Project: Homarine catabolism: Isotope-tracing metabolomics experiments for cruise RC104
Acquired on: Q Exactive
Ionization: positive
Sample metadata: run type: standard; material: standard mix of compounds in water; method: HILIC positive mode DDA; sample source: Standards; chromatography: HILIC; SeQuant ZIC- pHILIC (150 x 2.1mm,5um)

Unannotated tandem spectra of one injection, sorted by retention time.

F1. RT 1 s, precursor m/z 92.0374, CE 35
Large: m/z 52.019, 65.027
Small: m/z 60.001, 66.022, 92.037

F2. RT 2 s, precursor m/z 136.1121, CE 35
Large: m/z 136.112
Small: m/z 121.089

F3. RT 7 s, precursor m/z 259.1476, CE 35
Large: m/z 60.903, 71.949, 81.919, 161.133, 175.112, 189.164, 199.148, 217.159, 231.175, 241.159

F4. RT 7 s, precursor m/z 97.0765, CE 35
Large: m/z 97.077
Small: m/z 69.045, 70.029, 70.066, 75.061

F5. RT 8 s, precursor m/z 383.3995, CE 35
Large: m/z 128.954, 193.134, 196.169, 217.768, 301.980, 313.176
Small: m/z 66.006, 98.896, 254.052, 316.964

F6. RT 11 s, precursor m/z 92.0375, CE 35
Large: m/z 52.019, 65.027, 92.037
Small: m/z 74.934, 81.911, 84.961, 85.943

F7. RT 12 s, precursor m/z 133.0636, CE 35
Large: m/z 63.995, 66.976, 72.082, 75.073

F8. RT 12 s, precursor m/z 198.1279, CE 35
Large: m/z 198.128
Small: m/z 57.071, 65.977, 69.071, 83.086, 86.061, 139.039, 152.107, 163.148, 181.097

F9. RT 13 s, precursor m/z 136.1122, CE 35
Large: m/z 136.112
Small: m/z 121.089

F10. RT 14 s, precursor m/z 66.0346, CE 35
Large: m/z 66.035
Small: m/z 51.621, 53.256, 63.773, 63.880

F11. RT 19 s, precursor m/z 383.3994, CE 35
Large: m/z 128.145, 128.954, 193.134, 208.865, 217.773, 233.261, 235.842, 313.176, 333.038, 365.208

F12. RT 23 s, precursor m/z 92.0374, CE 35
Large: m/z 52.019, 65.027
Small: m/z 64.946, 66.022, 87.898, 92.038

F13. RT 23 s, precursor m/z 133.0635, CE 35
Large: m/z 59.034, 60.051, 72.081, 78.094, 105.070, 133.064

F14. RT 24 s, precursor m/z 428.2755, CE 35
Large: m/z 57.938, 63.996, 103.953, 128.990, 193.135, 226.920, 274.095, 292.047, 325.330, 331.883

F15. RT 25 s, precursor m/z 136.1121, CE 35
Large: m/z 136.112
Small: m/z 121.089

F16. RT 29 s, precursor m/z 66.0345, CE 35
Large: m/z 66.035
Small: m/z 51.140, 54.313, 54.955, 64.491

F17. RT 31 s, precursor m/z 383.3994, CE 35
Large: m/z 121.879, 128.954, 152.045, 191.037, 193.134, 210.033, 217.773, 217.786, 313.176, 341.301

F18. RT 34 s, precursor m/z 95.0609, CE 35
Large: m/z 54.035, 95.061
Small: m/z 53.998, 63.906, 67.055, 68.050, 72.028

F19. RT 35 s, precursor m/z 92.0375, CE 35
Large: m/z 52.019, 65.027
Small: m/z 63.905, 66.022, 92.038

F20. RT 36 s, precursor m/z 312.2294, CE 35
Large: m/z 91.055, 98.985, 128.954
Small: m/z 63.990, 78.956, 114.841, 249.144

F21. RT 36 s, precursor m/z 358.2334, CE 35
Large: m/z 63.944, 85.047, 128.954, 193.134, 313.177, 358.229
Small: m/z 163.970, 180.833, 281.059

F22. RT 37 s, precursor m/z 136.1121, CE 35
Large: m/z 136.112
Small: m/z 121.089

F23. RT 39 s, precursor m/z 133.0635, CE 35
Large: m/z 54.933, 72.082, 105.070

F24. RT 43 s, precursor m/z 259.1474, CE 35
Large: m/z 57.071, 107.086, 133.101, 147.117, 175.112, 184.124, 189.164, 213.164, 217.159, 231.174

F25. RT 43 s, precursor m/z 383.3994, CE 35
Large: m/z 62.983, 128.954, 193.134, 217.783, 313.176
Small: m/z 121.988, 158.818, 265.178, 274.260, 292.143

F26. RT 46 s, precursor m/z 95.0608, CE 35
Large: m/z 68.050, 95.061
Small: m/z 53.998, 54.035, 67.055, 70.034, 71.960, 72.029

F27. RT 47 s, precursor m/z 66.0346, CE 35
Large: m/z 66.035
Small: m/z 50.954, 59.155, 59.435, 62.279

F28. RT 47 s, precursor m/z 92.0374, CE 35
Large: m/z 52.019, 65.027, 92.038
Small: m/z 66.022

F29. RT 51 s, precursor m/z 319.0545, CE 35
Large: m/z 128.954, 144.993, 234.077
Small: m/z 81.071, 81.960, 112.074, 159.812, 179.135, 256.052, 266.173

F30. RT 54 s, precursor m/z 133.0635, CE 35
Large: m/z 72.081, 127.959

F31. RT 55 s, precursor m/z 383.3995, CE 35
Large: m/z 51.929, 128.954, 156.012, 166.068, 193.134, 196.169, 206.007, 217.781, 217.795, 313.176

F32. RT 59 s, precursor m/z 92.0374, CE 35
Large: m/z 52.019, 65.027, 92.037
Small: m/z 60.118, 67.847, 69.803, 72.795, 75.137, 79.256, 82.690

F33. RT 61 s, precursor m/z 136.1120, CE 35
Large: m/z 136.112
Small: m/z 121.089

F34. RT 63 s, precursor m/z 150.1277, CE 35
Large: m/z 150.128
Small: m/z 135.104

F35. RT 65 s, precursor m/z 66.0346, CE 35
Large: m/z 66.035
Small: m/z 50.054, 55.300, 57.263

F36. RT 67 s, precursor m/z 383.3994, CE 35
Large: m/z 71.950, 71.972, 79.016, 128.954, 193.134, 220.839, 230.996, 313.176, 319.654, 372.683

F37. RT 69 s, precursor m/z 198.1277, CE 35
Large: m/z 198.128
Small: m/z 57.071, 63.953, 83.086, 152.107, 178.811, 180.102

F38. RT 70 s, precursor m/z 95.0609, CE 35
Large: m/z 95.061
Small: m/z 53.998, 54.035, 67.055, 68.050, 72.029

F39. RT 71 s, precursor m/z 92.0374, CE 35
Large: m/z 52.019, 65.027
Small: m/z 50.006, 78.917, 78.970, 92.037

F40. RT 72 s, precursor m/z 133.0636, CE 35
Large: m/z 54.967, 63.959, 72.082, 88.022, 105.070

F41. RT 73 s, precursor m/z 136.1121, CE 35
Large: m/z 136.112
Small: m/z 121.089

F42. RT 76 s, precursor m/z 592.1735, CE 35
Large: m/z 78.974, 132.862, 195.007, 227.774, 302.000, 317.171, 461.089, 508.736

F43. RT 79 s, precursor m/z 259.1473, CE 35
Large: m/z 57.071, 175.112, 189.164, 199.148, 203.180, 213.163, 217.159, 217.784, 217.797, 231.174

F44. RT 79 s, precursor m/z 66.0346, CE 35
Large: m/z 66.035
Small: m/z 55.435, 56.329, 56.598, 59.185, 63.946

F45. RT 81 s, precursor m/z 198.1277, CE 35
Large: m/z 198.128
Small: m/z 54.063, 58.040, 63.973, 97.102, 138.091, 141.828, 148.890, 152.107, 180.102

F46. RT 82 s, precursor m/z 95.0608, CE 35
Large: m/z 72.029, 95.061
Small: m/z 53.998, 54.035, 63.940, 67.055, 68.050, 78.023

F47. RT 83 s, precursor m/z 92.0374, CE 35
Large: m/z 52.019, 65.027
Small: m/z 57.923, 72.903, 92.038

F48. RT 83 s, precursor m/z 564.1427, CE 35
Large: m/z 61.011, 105.037, 133.032, 265.057
Small: m/z 106.083, 282.348, 283.067, 347.663, 397.080, 414.233

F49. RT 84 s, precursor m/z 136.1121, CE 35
Large: m/z 136.112
Small: m/z 121.089

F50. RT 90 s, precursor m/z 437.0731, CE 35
Large: m/z 155.014, 437.073
Small: m/z 61.011, 127.019, 133.032, 196.104, 215.139, 215.153, 287.038, 305.049

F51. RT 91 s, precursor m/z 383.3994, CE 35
Large: m/z 121.029, 124.133, 128.954, 186.883, 193.133, 196.170, 210.185, 295.166, 313.176, 318.887

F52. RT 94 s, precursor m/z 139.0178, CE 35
Large: m/z 56.933, 56.966, 79.950, 111.056, 111.092, 121.040, 122.096, 127.931

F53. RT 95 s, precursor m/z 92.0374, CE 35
Large: m/z 52.019, 65.027
Small: m/z 53.918, 63.978, 66.022, 72.891, 75.965, 92.037

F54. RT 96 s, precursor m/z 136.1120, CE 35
Large: m/z 136.112
Small: m/z 121.089

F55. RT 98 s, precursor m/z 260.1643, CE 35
Large: m/z 260.164
Small: m/z 175.063

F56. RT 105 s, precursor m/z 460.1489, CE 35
Large: m/z 119.086, 128.953, 195.006, 218.800, 218.813, 328.034, 383.051
Small: m/z 196.009, 327.030, 374.903

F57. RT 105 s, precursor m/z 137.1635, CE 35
Large: m/z 137.163
Small: m/z 59.080, 60.086, 61.093, 74.102, 75.108, 77.113, 118.125, 119.131, 120.137

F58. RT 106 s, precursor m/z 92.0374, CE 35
Large: m/z 52.019, 65.027
Small: m/z 66.022, 69.892, 72.891, 75.954, 75.988, 92.038

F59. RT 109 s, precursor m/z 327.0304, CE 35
Large: m/z 195.006, 327.031
Small: m/z 62.983, 225.073

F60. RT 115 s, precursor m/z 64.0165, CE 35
Large: m/z 50.654, 52.102, 53.644, 56.929, 60.722

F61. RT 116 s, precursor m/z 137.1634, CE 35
Large: m/z 137.164
Small: m/z 60.086, 61.093, 74.102, 75.108, 77.113, 118.125, 119.131, 119.153, 120.137

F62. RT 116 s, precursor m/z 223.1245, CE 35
Large: m/z 223.125
Small: m/z 55.055, 83.086, 123.036, 141.046, 149.024

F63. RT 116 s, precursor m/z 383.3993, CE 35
Large: m/z 118.953, 128.954, 133.050, 170.954, 193.134, 250.962, 350.150, 360.959, 365.209, 372.370

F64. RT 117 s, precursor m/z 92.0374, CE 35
Large: m/z 52.019, 92.037
Small: m/z 50.025, 61.999, 64.884, 65.027, 66.022

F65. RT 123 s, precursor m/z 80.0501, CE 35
Large: m/z 80.050
Small: m/z 53.039

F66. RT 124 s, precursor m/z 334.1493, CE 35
Large: m/z 67.055, 81.071, 85.029, 95.086, 109.102, 169.050, 271.081, 288.059, 306.070, 317.285

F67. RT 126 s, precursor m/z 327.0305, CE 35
Large: m/z 195.006, 327.031
Small: m/z 62.983, 216.111

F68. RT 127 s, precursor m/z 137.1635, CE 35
Large: m/z 137.164
Small: m/z 59.080, 60.086, 61.093, 75.108, 77.113, 117.118, 118.125, 119.131, 119.153

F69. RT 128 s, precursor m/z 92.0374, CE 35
Large: m/z 52.019, 65.027
Small: m/z 66.022, 75.940, 92.038

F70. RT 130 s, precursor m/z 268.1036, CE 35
Large: m/z 64.071, 78.956, 104.918, 177.040, 177.164, 177.888, 205.036, 206.208, 223.046

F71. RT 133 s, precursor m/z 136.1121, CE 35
Large: m/z 136.112
Small: m/z 121.089

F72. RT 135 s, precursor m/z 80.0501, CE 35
Large: m/z 80.050
Small: m/z 53.039

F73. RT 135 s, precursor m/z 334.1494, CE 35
Large: m/z 85.029, 102.873, 103.039, 109.102, 113.884, 216.157, 220.850, 220.862, 274.088, 334.149

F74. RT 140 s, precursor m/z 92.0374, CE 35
Large: m/z 52.019, 56.050, 65.027
Small: m/z 54.975, 57.959, 69.977, 92.033, 92.037

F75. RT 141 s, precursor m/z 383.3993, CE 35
Large: m/z 63.986, 128.954, 136.860, 193.134, 196.170, 221.787, 313.176, 365.867
Small: m/z 148.838, 226.944

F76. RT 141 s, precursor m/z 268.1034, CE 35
Large: m/z 215.957
Small: m/z 98.985, 128.954, 150.902, 159.118

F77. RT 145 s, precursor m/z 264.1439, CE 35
Large: m/z 85.029, 117.055, 140.879, 157.856, 257.835

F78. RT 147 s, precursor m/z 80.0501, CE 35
Large: m/z 80.050
Small: m/z 53.039

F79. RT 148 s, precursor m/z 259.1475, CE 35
Large: m/z 57.071, 72.024, 86.864, 133.101, 175.112, 189.128, 209.792, 213.164, 217.159, 231.174

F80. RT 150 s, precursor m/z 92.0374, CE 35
Large: m/z 52.019, 56.050, 65.027
Small: m/z 72.910, 75.964, 82.894, 92.038

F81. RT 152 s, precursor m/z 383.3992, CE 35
Large: m/z 72.036, 128.954, 168.199, 193.134, 194.921, 273.698, 298.929, 313.176, 353.732, 360.222

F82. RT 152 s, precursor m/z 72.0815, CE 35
Large: m/z 55.055, 72.081
Small: m/z 56.050, 57.058

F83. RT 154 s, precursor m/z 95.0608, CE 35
Large: m/z 95.061
Small: m/z 53.998, 54.035, 54.972, 55.055, 67.055, 68.050, 68.999, 72.029, 80.869

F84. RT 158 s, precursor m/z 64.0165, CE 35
Large: m/z 53.061, 55.762, 60.967, 64.019

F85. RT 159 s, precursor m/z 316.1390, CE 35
Large: m/z 50.951, 51.947, 62.983, 74.022, 105.975, 106.087, 191.999, 273.825

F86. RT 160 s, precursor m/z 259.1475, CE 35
Large: m/z 56.053, 57.071, 63.990, 68.048, 68.977, 157.102, 170.933, 203.107, 217.159, 231.174

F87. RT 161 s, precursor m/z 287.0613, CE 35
Large: m/z 87.978, 287.061
Small: m/z 113.021, 136.062, 137.065, 171.014, 214.121, 222.073

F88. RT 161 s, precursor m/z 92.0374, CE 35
Large: m/z 52.019, 65.027
Small: m/z 54.946, 56.050, 77.931, 92.037

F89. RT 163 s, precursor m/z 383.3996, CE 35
Large: m/z 141.955, 193.134, 219.158, 232.204, 289.794, 313.176
Small: m/z 212.221, 278.944, 280.084

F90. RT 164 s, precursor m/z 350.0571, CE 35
Large: m/z 107.967, 265.079, 287.062
Small: m/z 87.978, 113.937, 142.091, 149.032, 151.097, 226.956, 252.008

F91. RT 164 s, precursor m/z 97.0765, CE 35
Large: m/z 97.077
Small: m/z 56.050, 69.045, 70.066

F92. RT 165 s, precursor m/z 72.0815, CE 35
Large: m/z 55.055, 72.081
Small: m/z 56.050, 57.058

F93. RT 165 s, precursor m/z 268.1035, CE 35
Large: m/z 50.308, 59.297, 60.209, 60.246, 61.597, 77.477, 92.272, 145.692, 177.007, 245.033

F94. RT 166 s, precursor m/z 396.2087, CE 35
Large: m/z 58.973, 78.881, 145.086, 189.899, 217.793, 217.806, 248.827, 383.438

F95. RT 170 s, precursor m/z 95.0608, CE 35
Large: m/z 95.061
Small: m/z 52.080, 53.998, 54.035, 57.035, 67.055, 68.050, 72.029, 81.034

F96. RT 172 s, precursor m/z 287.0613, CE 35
Large: m/z 87.978, 287.061
Small: m/z 113.021, 171.014, 217.025, 222.074

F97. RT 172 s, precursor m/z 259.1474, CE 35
Large: m/z 214.117, 214.129, 217.159
Small: m/z 57.071, 78.940, 78.967, 199.149, 219.073, 251.302

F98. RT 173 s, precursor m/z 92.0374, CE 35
Large: m/z 52.019, 65.027, 92.037
Small: m/z 54.244, 64.550, 68.401, 71.134, 71.322, 84.828, 87.723

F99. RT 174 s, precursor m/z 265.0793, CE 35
Large: m/z 149.032, 265.080
Small: m/z 86.024, 98.881, 105.029, 139.037, 190.059, 221.201, 224.170

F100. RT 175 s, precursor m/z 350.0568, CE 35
Large: m/z 107.967, 215.148, 265.080
Small: m/z 87.978, 149.032, 179.102, 215.135, 252.010, 256.201, 287.062
